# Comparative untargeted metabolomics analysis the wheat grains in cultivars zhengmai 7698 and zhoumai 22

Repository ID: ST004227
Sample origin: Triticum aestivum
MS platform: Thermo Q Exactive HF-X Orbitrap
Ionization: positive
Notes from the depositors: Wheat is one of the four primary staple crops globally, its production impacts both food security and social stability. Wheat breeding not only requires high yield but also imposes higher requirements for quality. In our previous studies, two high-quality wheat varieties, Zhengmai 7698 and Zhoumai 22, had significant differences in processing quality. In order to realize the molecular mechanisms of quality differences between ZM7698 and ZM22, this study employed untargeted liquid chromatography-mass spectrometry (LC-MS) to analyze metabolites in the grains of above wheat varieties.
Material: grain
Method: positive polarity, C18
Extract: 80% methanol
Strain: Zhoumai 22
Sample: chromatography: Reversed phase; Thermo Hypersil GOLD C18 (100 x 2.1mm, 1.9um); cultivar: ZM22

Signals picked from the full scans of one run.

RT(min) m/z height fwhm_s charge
9.17 604.292 5.4e7 9 -
9.18 542.321 3.7e9 6 1
9.18 483.248 2.5e8 6 1
9.18 610.309 2.0e8 6 1
9.18 1061.654 1.8e8 4 1
9.18 801.987 4.6e7 4 2
9.18 1129.641 4.1e7 5 1
9.18 104.107 3.4e7 5 1
9.19 520.339 2.9e9 6 1
9.19 1039.671 1.4e8 4 1
9.19 539.815 5.7e7 5 1
9.19 550.304 4.2e7 6 2
9.21 419.275 4.6e7 6 2
9.23 703.387 5.0e7 5 1
9.28 302.277 3.0e7 6 1
9.28 302.207 3.0e7 7 1
9.28 581.501 1.1e8 13 1
9.28 302.219 5.4e7 11 -
9.28 643.472 3.1e7 11 1
9.30 377.266 6.7e8 4 1
9.30 476.275 1.1e8 4 1
9.30 454.293 9.0e7 4 1
9.30 302.224 7.7e7 13 1
9.30 498.257 3.4e7 4 1
9.33 302.245 1.1e10 13 1
9.33 280.263 4.8e9 12 1
9.33 263.237 1.2e9 12 1
9.33 559.519 4.3e8 9 1
9.33 245.226 3.2e8 15 1
9.33 578.493 3.5e7 8 2
9.34 496.339 2.0e8 6 1
9.34 370.233 5.6e7 13 1
9.34 184.170 5.2e7 12 1
9.34 156.138 3.9e7 11 -
9.35 518.322 2.2e8 7 1
9.35 515.319 9.6e7 5 1
9.35 198.185 6.7e7 11 -
9.35 170.154 3.9e7 11 1
9.36 299.237 6.2e7 10 2
9.36 438.865 4.8e7 9 2
9.36 224.201 3.5e7 11 -
9.36 142.123 3.1e7 9 1
9.36 364.216 2.1e8 14 1
9.36 302.202 4.1e7 3 -
9.38 531.269 1.2e8 6 1
9.38 553.251 8.1e7 6 1
9.38 302.261 7.8e7 13 -
9.38 339.250 3.7e7 4 1
9.39 268.263 8.8e7 8 1
9.40 290.245 9.7e7 9 1
9.41 457.232 4.3e7 6 1
9.41 116.986 3.5e7 13 -
9.45 799.533 3.7e7 19 -
9.45 351.221 3.0e7 7 1
9.45 439.237 9.1e7 7 1
9.45 374.258 7.5e7 4 2
9.46 377.266 8.7e9 5 1
9.46 337.273 2.2e8 5 1
9.46 355.284 2.0e8 5 1
9.46 760.584 5.9e7 104 1
9.46 372.311 4.5e7 5 1
9.46 551.396 3.6e7 3 2
9.47 323.196 2.4e8 5 1
9.47 445.253 7.6e7 6 1
9.47 677.473 3.4e7 4 1
9.48 782.569 3.6e8 33 1
9.48 317.179 4.0e7 6 1
9.49 301.214 3.4e7 5 -
9.52 804.551 3.1e8 11 1
9.52 322.271 3.1e7 5 1
9.53 502.290 3.3e7 5 1
9.54 116.986 4.4e7 12 -
9.55 522.355 6.0e7 5 1
9.55 872.538 3.0e7 8 1
9.56 544.337 1.1e8 5 1
9.56 541.334 8.5e7 5 1
9.58 459.248 1.7e8 6 1
9.58 267.647 4.3e7 4 2
9.59 518.321 2.3e9 6 1
9.59 586.309 1.4e8 7 1
9.59 1013.654 5.4e7 3 1
9.60 496.339 1.9e9 7 1
9.60 580.292 3.9e7 8 1
9.60 515.313 3.9e7 5 2
9.61 395.275 4.4e7 5 2
9.62 991.672 8.4e7 5 1
9.62 1277.902 3.5e7 7 1
9.63 256.263 1.0e10 5 1
9.63 533.501 5.0e8 5 1
9.63 511.520 4.3e8 4 1
9.63 340.216 9.2e7 6 1
9.63 257.260 4.3e7 5 -
9.63 595.472 3.0e7 4 1
9.64 278.245 5.5e9 6 1
9.64 372.242 3.9e7 7 1
9.72 963.601 4.2e8 9 1
9.72 617.514 4.5e7 17 1
9.73 149.012 7.3e7 10 1
9.74 348.287 1.1e8 5 1
9.74 226.952 4.0e7 12 1
9.78 421.254 5.6e7 4 1
9.78 415.237 5.4e7 3 1
9.79 353.266 4.0e9 5 1
9.79 313.274 1.3e8 5 1
9.79 544.337 1.2e8 8 -
9.79 331.284 4.7e7 5 1
9.80 466.391 3.8e7 5 1
9.81 634.538 1.1e8 6 1
9.81 607.027 3.2e7 4 2
9.82 522.355 4.6e8 6 1
9.82 128.107 4.3e7 4 -
9.82 545.341 3.8e7 8 1
9.83 240.269 3.8e7 9 -
9.84 282.279 1.9e10 10 1
9.84 304.261 1.6e10 14 1
9.84 563.551 4.0e9 8 1
9.84 265.253 1.0e9 10 1
9.84 585.533 6.1e8 12 1
9.84 247.242 4.9e8 10 1
9.84 226.217 1.4e8 9 1
9.84 212.201 1.3e8 9 1
9.84 198.185 1.1e8 10 1
9.84 240.232 1.1e8 10 1
9.84 184.170 1.0e8 9 -
9.84 170.154 8.0e7 9 1
9.84 441.889 6.6e7 9 1
9.84 149.133 6.4e7 9 1
9.84 135.117 5.7e7 7 1
9.84 142.123 4.9e7 9 1
9.84 114.092 4.3e7 4 -
9.84 121.101 3.6e7 10 -
9.84 177.164 3.2e7 9 -
9.84 582.524 8.7e7 8 1
9.84 163.148 3.9e7 9 -
9.85 156.138 5.8e7 10 1
9.86 283.268 3.4e7 6 -
9.87 282.313 4.6e7 8 -
9.87 304.299 4.0e7 9 -
9.87 221.637 3.0e7 11 -
9.87 304.240 1.1e8 14 -
9.87 647.503 3.5e7 10 -
9.88 583.026 6.6e7 9 -
9.88 304.281 1.1e8 13 -
9.88 301.253 4.7e7 10 2
9.88 439.222 3.4e7 6 -
9.89 304.357 3.2e7 6 -
9.90 282.240 4.9e7 7 1
9.90 304.217 4.6e7 7 -
9.90 442.390 3.6e7 9 -
9.91 507.270 8.1e7 7 1
9.92 397.293 5.5e7 6 -
9.93 366.232 1.4e8 12 1
9.94 372.249 5.2e7 8 1
9.94 529.251 4.6e7 7 -
9.95 282.293 7.2e7 4 -
9.97 304.277 9.1e7 7 1
9.98 600.466 6.8e7 5 1
10.00 303.230 3.4e7 6 -
10.01 627.433 1.3e8 6 1
10.01 319.194 1.1e8 7 1
10.01 599.434 6.7e7 5 1
10.01 591.496 3.7e7 9 1
10.01 695.421 3.2e7 7 1
10.01 335.243 3.2e7 6 1
10.02 325.211 1.2e9 7 1
10.02 351.221 1.5e8 6 1
10.02 465.298 4.2e7 5 1
10.03 379.281 1.5e9 5 1
10.03 804.551 1.3e8 9 1
10.03 777.549 3.6e7 17 -
10.03 339.290 3.3e7 5 1
10.03 531.261 3.1e7 5 1
10.05 393.199 6.7e7 9 1
10.06 461.186 4.2e7 10 1
10.07 270.279 7.8e7 5 1
10.07 292.261 6.9e7 5 1
10.09 149.012 7.1e7 7 -
10.16 559.517 4.0e8 17 1
10.16 537.536 6.0e7 18 1
10.17 330.277 2.9e8 9 1
10.17 149.012 7.1e7 32 -
10.17 308.295 6.1e7 9 1
10.19 323.256 1.8e8 5 1
10.21 599.428 1.2e8 9 1
10.25 367.282 1.0e8 5 1
10.27 318.277 9.2e7 6 1
10.27 296.295 3.7e7 6 1
10.32 523.361 3.8e7 7 1
10.37 359.247 8.6e7 6 1
10.38 301.211 2.9e8 5 1
10.38 786.600 2.8e8 6 1
10.38 808.582 2.5e8 6 1
10.38 327.221 7.6e7 6 1
10.38 579.434 5.1e7 5 1
10.39 615.496 3.1e8 11 1
10.39 369.199 8.3e7 6 1
10.39 437.186 4.6e7 8 1
10.40 643.527 5.7e7 15 -
10.44 449.339 2.3e8 7 1
10.45 447.286 2.2e9 5 1
10.45 425.305 2.2e8 5 1
10.45 427.357 1.0e8 5 1
10.45 871.585 7.3e7 4 1
10.45 167.070 3.3e7 5 1
10.51 306.276 2.6e9 5 1
10.51 284.295 2.6e9 5 1
10.51 589.564 1.6e8 4 1
10.51 567.582 7.7e7 4 1
10.51 445.271 4.7e7 9 1
10.51 465.334 4.5e7 6 1
10.51 341.305 3.2e7 5 1
10.51 368.247 3.0e7 5 1
10.54 437.204 3.3e7 8 1
10.58 413.266 3.3e8 5 1
10.58 546.353 8.4e7 7 1
10.58 524.371 7.7e7 7 1
10.58 395.214 7.2e7 6 1
10.59 327.227 4.3e8 5 1
10.59 353.236 7.7e7 5 1
10.59 631.465 4.2e7 5 1
10.60 463.202 4.8e7 7 1
10.61 591.496 7.3e7 11 1
10.61 435.360 5.1e7 6 1
10.61 935.731 3.1e7 25 -
10.66 443.268 4.1e7 7 1
10.67 381.297 4.7e9 6 1
10.67 393.297 4.9e8 11 1
10.67 341.305 1.6e8 5 1
10.67 359.315 7.3e7 5 1
10.67 739.606 4.2e7 5 1
10.68 449.285 6.7e7 7 1
10.69 690.600 9.5e7 5 1
10.70 413.378 3.9e7 11 1
10.71 310.310 3.7e9 7 1
10.71 619.613 4.6e8 5 1
10.71 293.284 2.0e8 6 1
10.71 275.273 7.4e7 5 1
10.72 332.292 6.2e9 7 1
10.72 641.595 1.5e8 7 1
10.72 394.263 4.7e7 8 1
10.72 400.280 4.2e7 9 -
10.74 780.554 1.1e8 16 1
10.78 802.535 5.0e7 16 1
10.79 425.324 4.7e7 5 1
10.79 647.364 4.2e7 7 1
10.83 615.496 2.0e8 13 1
10.85 435.287 6.5e7 5 1
10.87 619.527 4.0e7 15 -
10.90 449.339 4.5e7 6 1
10.93 671.485 3.1e7 5 1
10.95 803.567 5.6e7 10 1
10.95 463.318 5.6e7 5 1
10.99 685.435 1.2e9 10 1
10.99 663.453 4.4e8 9 1
10.99 1347.882 1.7e8 6 1
10.99 857.515 6.0e7 34 1
10.99 701.409 5.2e7 9 1
10.99 607.391 4.7e7 9 1
11.00 879.497 4.2e7 33 1
11.01 762.504 8.0e7 8 1
11.02 786.600 1.4e8 21 1
11.02 740.522 1.1e8 7 1
11.02 599.503 5.8e7 8 1
11.02 575.503 3.6e7 36 -
11.03 447.287 4.7e7 7 1
11.03 1301.943 3.9e7 8 1
11.07 226.952 8.6e7 46 -
11.07 351.287 3.4e7 5 1
11.08 939.601 2.9e8 9 1
11.09 639.496 3.8e8 9 1
11.09 979.596 3.3e7 7 1
11.11 736.533 3.5e7 6 1
11.18 617.512 1.2e8 16 1
11.19 961.586 1.2e8 6 1
11.21 671.486 1.1e8 6 1
11.21 892.708 4.4e7 19 -
11.24 891.705 7.2e7 19 -
11.25 801.548 8.7e8 7 1
11.26 329.243 4.3e7 5 1
11.28 641.508 6.4e7 19 1
11.34 673.501 2.8e8 6 1
11.36 587.548 3.1e8 11 1
11.36 133.035 1.0e8 7 -
11.36 565.567 7.2e7 12 1
11.37 312.326 1.7e8 5 1
11.37 334.308 1.5e8 5 1
11.38 619.527 4.0e7 18 1
11.41 149.012 1.3e8 5 -
11.41 762.504 4.5e7 10 1
11.45 133.035 1.2e8 6 -
11.46 893.720 2.1e8 25 1
11.46 780.551 1.2e8 9 1
11.46 965.617 5.7e7 8 1
11.46 637.480 5.2e7 8 1
11.47 306.279 4.4e7 12 -
11.49 758.569 4.2e8 12 1
11.51 134.997 8.2e7 4 -
11.53 133.035 1.2e8 26 -
11.56 360.323 4.2e8 5 1
11.56 338.342 2.1e8 6 1
11.57 422.294 1.3e8 6 1
11.58 167.023 1.0e8 6 -
11.59 778.469 3.6e7 22 -
11.62 398.762 1.3e8 17 2
11.62 103.978 4.2e7 8 -
11.62 116.989 3.1e7 6 -
11.64 134.996 2.1e8 8 -
11.67 262.993 3.0e7 23 -
11.68 377.761 5.0e7 10 2
11.68 909.693 3.7e7 15 -
11.68 463.741 3.0e7 17 2
11.69 278.970 3.4e8 20 1
11.69 135.033 1.9e8 22 1
11.69 103.007 1.6e8 22 1
11.69 264.954 9.7e7 19 1
11.69 121.017 9.2e7 25 1
11.69 408.928 4.8e7 17 -
11.70 136.004 1.1e8 24 -
11.70 103.978 5.0e7 8 -
11.70 117.990 4.2e7 24 -
11.70 376.902 7.8e7 17 1
11.70 506.860 3.3e7 15 -
11.74 246.944 5.0e8 19 -
11.74 214.918 8.0e7 18 1
11.74 149.016 5.1e7 3 -
11.74 431.715 4.3e7 19 2
11.74 116.989 3.7e7 2 -
11.75 134.997 2.3e8 17 -
11.75 164.985 1.7e8 5 -
11.75 479.220 5.7e7 18 2
11.76 102.971 3.2e7 14 -
11.79 132.958 7.7e7 6 -
11.80 151.005 1.3e8 6 -
11.83 132.958 8.6e7 2 -
11.84 151.005 1.6e8 8 -
11.85 118.979 2.0e8 15 -
11.86 132.958 8.8e7 9 -
